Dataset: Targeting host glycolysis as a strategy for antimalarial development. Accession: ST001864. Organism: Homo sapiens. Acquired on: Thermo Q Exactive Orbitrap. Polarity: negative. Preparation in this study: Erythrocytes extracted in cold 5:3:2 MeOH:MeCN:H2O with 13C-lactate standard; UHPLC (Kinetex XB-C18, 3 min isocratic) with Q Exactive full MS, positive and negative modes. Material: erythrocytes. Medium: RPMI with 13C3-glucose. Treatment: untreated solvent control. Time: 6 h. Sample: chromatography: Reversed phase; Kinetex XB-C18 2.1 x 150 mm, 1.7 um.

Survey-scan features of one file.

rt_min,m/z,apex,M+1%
1.42,376.963,5.1e4,-
1.42,396.908,5.1e4,-
1.42,180.960,5.1e4,-
1.42,196.982,5.0e4,-
1.42,158.969,4.9e4,-
1.42,276.949,4.5e4,-
1.42,330.879,4.4e4,-
1.42,236.065,4.3e4,-
1.42,246.020,4.0e4,-
1.42,260.975,4.0e4,-
1.42,162.946,3.5e4,-
1.42,280.043,3.2e4,-
1.42,117.074,2.8e4,-
1.42,142.995,2.7e4,-
1.43,180.065,1.3e6,9
1.43,212.090,8.0e5,8
1.43,228.064,4.5e5,10
1.43,194.946,2.3e5,-
1.43,198.074,2.1e5,-
1.43,299.002,1.8e5,19
1.43,374.244,1.6e5,-
1.43,188.045,1.3e5,-
1.43,313.161,1.3e5,-
1.43,114.979,1.2e5,-
1.43,214.048,1.1e5,-
1.43,262.069,1.1e5,-
1.43,278.043,1.0e5,-
1.43,204.019,8.2e4,-
1.43,218.022,6.5e4,-
1.43,396.979,6.2e4,-
1.43,190.042,4.9e4,-
1.43,300.025,4.2e4,-
1.43,354.102,3.4e4,-
1.43,454.238,3.4e4,-
1.43,278.929,3.3e4,-
1.43,196.934,3.2e4,-
1.43,84.989,2.9e4,-
1.43,358.940,2.9e4,-
1.43,206.016,2.9e4,-
1.43,353.049,2.7e4,-
1.43,314.980,2.5e4,-
1.43,240.076,2.2e4,-
1.43,100.963,2.1e4,-
1.43,134.060,2.1e4,-
1.43,163.039,2.0e4,-
1.43,333.950,1.8e4,-
1.44,130.086,8.2e6,7
1.44,201.025,4.0e6,10
1.44,187.009,6.3e5,-
1.44,159.014,2.8e5,12
1.44,250.046,8.5e4,-
1.44,276.937,8.3e4,-
1.44,216.928,8.2e4,-
1.44,116.919,8.1e4,-
1.44,266.020,7.3e4,-
1.44,232.902,7.1e4,-
1.44,188.009,6.7e4,-
1.44,260.963,6.6e4,-
1.44,178.050,5.8e4,-
1.44,259.022,5.0e4,-
1.44,258.083,4.6e4,-
1.44,248.054,3.9e4,-
1.44,170.079,3.8e4,-
1.44,373.209,3.3e4,-
1.44,241.017,3.1e4,-
1.44,134.969,3.0e4,-
1.44,113.925,2.7e4,-
1.44,157.034,2.6e4,-
1.44,262.032,2.5e4,-
1.45,178.959,1.8e5,13
1.45,238.981,1.1e5,-
1.45,189.006,9.2e4,-
1.45,343.037,6.1e4,-
1.45,160.934,5.4e4,-
1.45,198.944,5.0e4,-
1.45,154.914,3.1e4,-
1.45,274.096,2.9e4,-
1.45,147.029,2.4e4,-
1.45,198.917,2.3e4,-
1.45,174.946,2.1e4,-
1.45,252.892,2.1e4,-
1.45,164.943,2.0e4,-
1.45,246.947,1.9e4,-
1.45,230.088,1.7e4,-
1.45,214.936,1.6e4,-
1.45,240.978,1.5e4,-
1.46,78.984,3.0e6,-
1.46,176.935,5.4e4,-
1.46,144.998,4.2e4,-
1.46,214.918,3.8e4,-
1.46,134.924,2.8e4,-
1.46,150.888,2.2e4,-
1.48,94.979,1.4e6,-
1.48,114.948,1.2e4,-
1.49,359.014,2.2e4,-
1.49,80.988,1.3e4,-
1.50,236.992,5.2e4,-
1.50,240.969,2.2e4,-
1.51,78.984,3.3e6,-
1.51,80.980,1.5e5,-
1.51,220.997,9.8e4,13
1.51,80.963,5.6e4,-
1.51,109.990,3.4e4,-
1.51,179.910,3.4e4,-
1.51,95.982,3.1e4,-
1.51,346.055,2.7e4,-
1.51,210.900,2.4e4,-
1.51,95.979,2.3e4,-
1.51,125.961,2.1e4,-
1.51,135.970,2.0e4,-
1.51,152.001,1.9e4,-
1.51,121.990,1.8e4,-
1.51,258.953,1.6e4,-
1.51,292.914,1.6e4,-
1.51,112.953,1.5e4,-
1.51,335.975,1.4e4,-
1.51,118.991,1.4e4,-
1.51,134.951,1.3e4,-
1.51,175.017,1.1e4,-
1.53,178.910,2.5e5,-
1.53,96.958,1.4e5,-
1.53,96.975,1.3e5,-
1.53,117.995,9.5e4,-
1.53,93.971,3.8e4,-
1.53,105.018,3.6e4,-
1.53,254.958,3.6e4,-
1.53,117.003,3.4e4,-
1.53,196.894,3.3e4,-
1.53,95.951,3.1e4,-
1.53,163.886,2.8e4,-
1.53,119.975,2.7e4,-
1.53,136.006,2.1e4,-
1.53,96.983,1.9e4,-
1.53,255.945,1.7e4,-
1.53,176.916,1.3e4,-
1.55,426.022,1.8e4,-
1.55,214.905,1.6e4,-
1.55,168.077,1.1e4,-
1.55,376.987,1.0e4,-
1.57,158.938,1.7e5,-
1.57,216.853,1.6e5,-
1.57,217.853,3.9e4,-
1.57,118.925,3.8e4,-
1.57,347.039,3.6e4,-
1.57,118.950,2.0e4,-
1.57,194.937,1.9e4,-
1.57,349.046,1.9e4,-
1.57,219.007,1.5e4,-
1.57,274.096,1.4e4,-
1.57,116.931,1.4e4,-
1.57,116.931,1.2e4,-
1.57,150.947,1.1e4,-
1.58,133.013,3.8e4,-
1.58,130.081,3.7e4,-
1.58,288.076,3.1e4,-
1.58,307.047,2.7e4,-
1.58,174.933,2.4e4,-
1.58,306.049,2.3e4,-
1.58,214.859,1.9e4,-
1.58,246.065,1.7e4,-
1.58,156.998,1.6e4,-
1.58,236.948,1.6e4,-
1.58,146.081,1.4e4,-
1.58,213.093,1.3e4,-
1.58,115.002,1.3e4,-
1.58,118.931,1.2e4,-
1.58,553.664,1.2e4,-
1.58,163.039,1.1e4,-
1.58,199.133,1.1e4,-
1.58,130.094,1.0e4,-
1.59,130.082,2.3e4,-
1.59,196.061,2.0e4,-
1.59,278.043,1.5e4,-
1.60,180.065,4.6e5,10
1.60,145.049,1.2e4,-
1.63,96.968,1.6e6,-
1.63,134.895,2.7e4,-
1.63,373.209,1.6e4,-
1.64,83.023,1.1e6,-
1.64,74.023,2.3e5,-
1.64,228.204,1.1e4,-
1.67,100.998,1.0e4,-
1.71,60.016,1.2e6,-
1.71,83.023,1.2e6,-
1.71,240.968,1.1e4,-
1.72,98.042,1.0e4,-
1.73,68.012,1.5e6,-
1.73,75.007,7.7e5,-
1.73,74.023,2.4e5,-
1.73,178.050,3.9e4,-
1.73,212.910,3.9e4,-
1.73,118.925,2.9e4,-
1.73,256.995,1.7e4,-
1.73,116.958,1.5e4,-
1.73,189.979,1.2e4,-
1.73,137.045,1.1e4,-
1.75,136.050,9.8e4,-
1.75,213.907,5.5e4,-
1.75,168.919,1.1e4,-
1.77,180.049,1.0e4,-
1.78,83.023,1.1e6,-
1.78,161.011,1.8e4,-
1.81,68.012,1.7e6,-
1.81,96.968,1.2e6,-
1.81,85.003,9.3e5,-
1.81,98.023,7.9e5,-
1.81,65.997,3.3e5,-
1.81,91.028,1.1e5,-
1.86,83.023,1.3e6,-
1.86,85.003,8.1e5,-
1.86,75.007,7.5e5,-
1.86,98.023,7.1e5,-
1.86,89.023,6.0e5,-
1.86,138.055,1.6e5,8
1.86,136.050,9.2e4,-
1.86,60.018,2.6e4,-
1.86,182.045,1.4e4,-
1.89,60.016,1.2e6,-
1.92,170.027,1.2e4,-
1.94,60.018,2.1e4,-
1.97,112.984,6.0e5,-
1.98,60.016,1.4e6,-
1.98,83.023,1.2e6,-
1.98,75.007,7.3e5,-
1.98,92.024,2.6e5,-
1.98,74.023,2.3e5,-
1.98,136.050,8.9e4,-
2.00,237.974,1.2e4,-
2.01,134.895,1.8e4,-
2.02,83.023,1.1e6,-
2.05,190.053,1.5e4,-
2.09,83.023,1.2e6,-
2.10,74.023,2.2e5,-
2.16,60.016,1.2e6,-
2.17,68.012,1.2e6,-
2.17,96.968,5.8e5,-
2.18,74.023,2.0e5,-
2.20,68.012,1.2e6,-
2.20,60.016,1.1e6,-
2.20,91.028,8.4e4,-
2.22,75.007,7.4e5,-
2.26,136.050,8.7e4,-
2.26,148.050,4.7e4,-
2.26,134.895,1.8e4,-
2.28,83.023,1.1e6,-
2.28,85.003,7.7e5,-
2.28,196.060,1.3e4,-
2.30,68.012,1.4e6,-
2.30,60.016,1.3e6,-
2.30,83.023,1.2e6,-
2.30,96.968,5.6e5,-
2.30,112.984,5.5e5,-
2.30,72.991,4.4e5,-
2.30,74.023,2.3e5,3
2.30,91.028,9.2e4,-
2.33,60.016,1.4e6,-
2.34,83.023,9.7e5,-
2.36,112.984,4.7e5,-
2.41,68.012,1.3e6,-
2.45,68.012,1.6e6,-
2.45,83.023,1.3e6,-
2.45,85.003,9.4e5,-
2.45,164.070,9.1e5,10
2.45,98.023,7.7e5,-
2.45,112.984,6.7e5,-
2.45,89.023,5.8e5,-
2.45,96.968,5.5e5,-
2.45,92.024,2.8e5,-
2.45,74.023,2.6e5,-
2.45,108.019,1.6e5,5
2.45,73.028,1.2e5,-
2.45,91.028,1.1e5,-
2.45,136.050,9.9e4,-
2.45,152.045,6.9e4,-
2.45,147.044,4.2e4,-
2.45,148.050,4.2e4,-
2.45,246.074,2.1e4,-
2.45,204.063,1.2e4,-
2.45,341.031,1.1e4,-
2.45,214.071,1.1e4,-
2.46,180.065,3.0e4,-
2.52,60.016,1.4e6,-
2.56,68.012,1.4e6,-
2.56,74.023,2.3e5,-
2.56,91.028,9.4e4,-
2.57,60.015,1.4e6,1
2.61,118.925,2.2e4,-
2.62,83.023,1.1e6,-
2.62,85.003,7.7e5,-
2.65,137.045,1.0e4,-
2.66,68.013,1.3e6,-
2.66,74.023,2.3e5,-
2.68,85.003,7.6e5,-
2.69,68.012,1.3e6,-
2.72,68.012,1.3e6,-
2.72,83.023,1.1e6,-
2.73,68.012,1.2e6,-
2.74,60.016,1.4e6,1
2.76,83.023,1.1e6,-
2.76,75.007,7.5e5,-
2.76,74.023,2.3e5,-
2.78,136.050,9.2e4,-
2.80,60.015,1.3e6,-
2.80,85.003,7.5e5,-
2.81,91.028,1.0e5,-
2.81,118.925,2.1e4,-
2.86,68.013,1.2e6,-
2.86,170.027,1.1e4,-
2.88,85.003,7.3e5,-
2.88,136.050,8.7e4,-
2.89,83.023,1.1e6,-
2.89,74.023,2.1e5,-
2.95,75.007,7.8e5,-
2.96,83.023,1.2e6,-
3.00,60.016,1.1e6,-
